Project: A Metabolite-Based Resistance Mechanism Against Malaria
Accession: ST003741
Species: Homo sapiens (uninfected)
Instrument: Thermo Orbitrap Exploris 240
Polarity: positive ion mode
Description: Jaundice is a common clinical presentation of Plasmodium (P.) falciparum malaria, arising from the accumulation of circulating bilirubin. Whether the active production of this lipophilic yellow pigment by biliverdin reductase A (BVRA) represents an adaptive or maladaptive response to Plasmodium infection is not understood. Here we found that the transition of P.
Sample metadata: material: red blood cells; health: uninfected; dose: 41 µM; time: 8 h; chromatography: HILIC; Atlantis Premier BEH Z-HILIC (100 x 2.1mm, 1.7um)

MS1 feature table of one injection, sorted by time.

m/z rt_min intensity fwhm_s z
502.3472 0.75 6.8e4 5 -
672.5246 0.75 6.1e4 5 -
424.3625 0.77 5.2e5 5 1
333.2994 0.77 5.1e5 5 1
380.3363 0.77 5.0e5 5 1
479.1622 0.77 3.8e5 6 1
468.3882 0.77 3.8e5 5 1
512.4146 0.77 3.5e5 5 1
308.2790 0.77 3.3e5 5 -
556.4407 0.77 2.9e5 5 -
504.2748 0.77 2.8e5 7 1
502.2789 0.77 2.3e5 7 1
476.2439 0.77 2.0e5 6 -
291.2524 0.77 1.8e5 6 -
600.4247 0.77 1.4e5 5 -
474.2834 0.77 1.4e5 4 -
352.3051 0.77 1.2e5 5 -
584.4722 0.77 1.1e5 8 -
484.3469 0.77 1.1e5 5 1
426.3055 0.77 9.7e4 6 -
363.3096 0.77 9.6e4 8 -
296.2579 0.77 9.3e4 7 -
354.3359 0.77 9.2e4 5 -
498.2639 0.77 9.2e4 6 -
356.2789 0.77 7.8e4 9 -
74.0955 0.77 7.8e4 7 -
352.2687 0.77 7.8e4 6 -
330.2633 0.77 7.2e4 8 -
463.1885 0.77 7.1e4 5 -
615.9552 0.77 7.1e4 5 2
614.4824 0.77 7.0e4 10 -
366.3206 0.77 7.0e4 6 -
628.4978 0.77 6.4e4 8 -
115.3187 0.77 6.2e4 5 -
441.2069 0.78 5.5e5 6 1
446.2528 0.78 5.3e5 6 1
457.2373 0.78 5.0e5 6 -
322.2582 0.78 4.8e5 5 -
397.2000 0.78 4.0e5 5 -
135.0801 0.78 3.5e5 6 -
295.1170 0.78 3.2e5 5 -
485.2441 0.78 2.9e5 6 -
135.0778 0.78 2.9e5 6 -
61.0476 0.78 2.5e5 47 -
458.2529 0.78 2.5e5 5 -
368.2635 0.78 2.1e5 5 -
867.3691 0.78 1.9e5 3 -
398.2036 0.78 1.9e5 5 -
854.4261 0.78 1.8e5 4 -
108.0601 0.78 1.8e5 5 -
882.4581 0.78 1.6e5 4 -
359.1594 0.78 1.4e5 7 -
500.3780 0.78 1.4e5 6 -
208.0964 0.78 1.3e5 6 -
435.2117 0.78 1.3e5 6 -
299.1822 0.78 1.2e5 5 -
284.9606 0.78 1.2e5 3 -
872.4358 0.78 1.2e5 4 -
286.9578 0.78 1.1e5 4 -
322.2947 0.78 1.0e5 5 -
315.1563 0.78 1.0e5 5 -
298.2735 0.78 1.0e5 10 -
200.2004 0.78 9.6e4 6 -
514.2961 0.78 8.7e4 6 -
483.4075 0.78 8.4e4 9 -
377.3253 0.78 8.4e4 8 -
480.3341 0.78 8.2e4 8 -
120.0867 0.78 7.9e4 5 -
504.2943 0.78 7.6e4 5 -
414.2841 0.78 7.1e4 7 -
108.0589 0.78 7.0e4 4 -
452.3207 0.78 6.7e4 18 -
440.3573 0.78 6.5e4 6 -
209.1379 0.78 6.4e4 6 -
658.5079 0.78 6.3e4 5 -
324.2011 0.78 6.2e4 7 -
171.1376 0.80 5.5e5 5 -
329.1490 0.80 5.3e5 6 1
387.1796 0.80 5.1e5 5 1
254.1019 0.80 4.3e5 6 -
442.3368 0.80 4.1e5 5 1
178.0859 0.80 3.4e5 4 -
514.3149 0.80 2.8e5 6 1
499.2598 0.80 2.5e5 6 1
225.1481 0.80 2.2e5 5 -
440.2105 0.80 1.6e5 6 -
547.2181 0.80 1.4e5 6 -
310.2219 0.80 1.4e5 10 -
338.2531 0.80 1.1e5 8 -
540.4458 0.80 1.0e5 9 -
546.3050 0.80 9.0e4 4 -
396.3310 0.80 8.8e4 7 -
354.2479 0.80 8.5e4 5 -
416.1254 0.80 7.8e4 4 -
528.2698 0.80 7.5e4 5 -
478.1666 0.80 7.2e4 5 -
758.2195 0.80 6.6e4 9 -
382.2790 0.80 6.6e4 4 -
568.3861 0.80 6.5e4 8 -
511.2787 0.80 6.1e4 6 -
269.1280 0.81 3.7e5 6 1
443.2320 0.81 1.8e5 5 -
367.2681 0.81 1.6e5 5 -
255.1124 0.81 1.5e5 8 -
324.2373 0.81 1.5e5 4 -
115.0678 0.81 1.5e5 6 -
544.3622 0.81 1.4e5 6 -
428.3210 0.81 1.3e5 5 -
629.1733 0.81 1.2e5 5 -
271.1072 0.81 8.7e4 6 -
198.1120 0.81 8.1e4 5 -
305.2679 0.81 6.7e4 6 -
182.1536 0.83 2.9e5 5 -
665.2440 0.83 2.2e5 5 1
625.1775 0.83 2.2e5 7 1
370.2792 0.83 2.2e5 5 -
480.2125 0.83 2.1e5 5 1
392.2173 0.83 1.4e5 6 -
183.0777 0.83 1.2e5 4 -
389.1700 0.83 9.7e4 9 -
227.1274 0.83 8.8e4 6 -
369.1413 0.83 8.7e4 5 -
641.2592 0.83 7.0e4 4 -
391.1860 0.83 6.7e4 6 -
326.2531 0.84 5.3e5 5 1
375.1544 0.84 3.9e5 6 1
249.1693 0.84 3.6e5 4 -
214.1798 0.84 3.6e5 5 -
244.1903 0.84 3.4e5 7 -
184.0965 0.84 3.1e5 5 -
200.1641 0.84 2.8e5 5 -
82.0649 0.84 2.6e5 7 -
194.0808 0.84 2.2e5 7 -
272.1125 0.84 2.1e5 6 -
152.0703 0.84 1.8e5 5 -
207.1587 0.84 1.7e5 5 -
354.2844 0.84 1.3e5 5 -
244.1538 0.84 1.0e5 4 -
436.1861 0.84 1.0e5 4 -
414.3053 0.84 9.8e4 4 -
331.2086 0.84 7.7e4 4 -
272.2216 0.84 7.4e4 5 -
345.1438 0.86 5.3e5 6 1
377.1700 0.86 2.7e5 6 -
226.1798 0.86 2.4e5 6 -
479.2043 0.86 1.5e5 6 -
471.1750 0.86 1.4e5 5 -
268.2114 0.86 1.2e5 9 -
599.2488 0.86 1.1e5 6 -
300.1073 0.86 1.1e5 4 -
478.1963 0.86 1.0e5 6 -
274.1412 0.86 9.1e4 4 -
542.2489 0.86 8.0e4 6 -
256.2995 0.86 7.0e4 10 -
288.1800 0.86 6.5e4 7 -
274.1643 0.86 6.5e4 6 -
758.5673 0.86 6.4e4 5 -
242.2838 0.86 6.1e4 6 -
296.2426 0.87 5.8e5 5 -
273.1667 0.87 3.3e5 4 -
356.2636 0.87 2.2e5 4 -
295.2110 0.87 2.1e5 4 -
454.3881 0.87 2.0e5 4 -
186.1485 0.87 1.9e5 4 -
540.2331 0.87 1.9e5 6 1
299.1384 0.87 1.8e5 5 -
116.1067 0.87 1.3e5 10 -
230.1747 0.87 1.3e5 5 -
496.2071 0.87 1.1e5 4 -
624.1693 0.87 7.6e4 6 -
287.1386 0.87 6.8e4 5 -
375.3210 0.87 6.5e4 6 -
422.2280 0.87 6.1e4 4 -
242.1019 0.89 5.1e5 5 -
172.1329 0.89 4.4e5 12 -
331.1647 0.89 3.6e5 5 -
528.2332 0.89 2.5e5 4 -
474.3568 0.89 1.9e5 3 -
355.1259 0.89 1.9e5 4 -
446.3256 0.89 1.7e5 4 -
228.2681 0.89 1.7e5 5 -
524.2016 0.89 1.5e5 5 -
240.0862 0.89 1.4e5 4 -
216.1590 0.89 1.3e5 3 -
253.2634 0.89 1.3e5 5 -
409.1599 0.89 1.3e5 6 -
647.2697 0.89 1.3e5 5 -
421.1593 0.89 1.3e5 5 -
285.1229 0.89 1.2e5 3 -
228.1226 0.89 1.1e5 5 -
631.2750 0.89 9.2e4 5 -
318.1904 0.89 6.9e4 9 -
298.1854 0.90 5.0e5 4 -
210.1120 0.90 3.9e5 9 -
633.2542 0.90 3.8e5 4 1
312.2011 0.90 3.1e5 6 -
254.1594 0.90 3.0e5 5 -
244.1175 0.90 3.0e5 6 -
281.1953 0.90 2.8e5 3 -
301.1541 0.90 2.6e5 3 -
